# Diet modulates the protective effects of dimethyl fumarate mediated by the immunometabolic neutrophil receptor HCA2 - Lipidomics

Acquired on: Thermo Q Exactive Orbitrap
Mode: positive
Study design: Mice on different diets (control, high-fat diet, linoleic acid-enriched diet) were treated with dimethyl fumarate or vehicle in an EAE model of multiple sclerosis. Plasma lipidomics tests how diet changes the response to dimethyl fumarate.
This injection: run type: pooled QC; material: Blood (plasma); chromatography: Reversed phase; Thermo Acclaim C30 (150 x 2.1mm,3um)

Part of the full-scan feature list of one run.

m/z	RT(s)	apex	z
875.2642	860	5.5e5	1
873.2659	860	3.8e5	-
860.2724	860	1.3e5	-
852.6787	860	1.2e5	-
848.6513	862	2.1e6	1
828.6917	862	5.0e5	1
666.6382	862	4.0e5	1
1181.8226	862	1.4e5	-
900.6830	862	1.4e5	-
822.6345	863	1.5e6	1
685.5495	863	5.2e5	1
690.5073	863	3.0e5	1
643.5943	863	1.9e5	-
580.9033	863	1.3e5	-
548.5471	865	2.1e6	1
548.5383	865	1.2e6	1
782.6044	865	9.4e5	1
663.4525	865	8.0e5	1
548.4462	865	7.1e5	1
401.3405	865	3.5e5	-
548.5722	865	3.0e5	-
826.5717	865	1.9e5	-
590.5502	865	1.7e5	-
566.8888	865	1.4e5	-
444.9292	865	1.4e5	-
832.6194	865	1.3e5	-
346.0091	865	1.3e5	-
406.3288	865	1.3e5	-
512.9152	865	1.3e5	-
473.3991	865	1.2e5	-
461.9192	865	1.2e5	-
436.3779	865	1.2e5	-
535.4712	867	1.2e6	1
479.4087	867	7.8e5	1
492.4408	867	7.7e5	1
1099.9012	867	6.6e5	1
1614.3946	867	2.0e5	1
844.6177	867	1.9e5	1
607.3893	867	1.8e5	1
389.9732	867	1.7e5	-
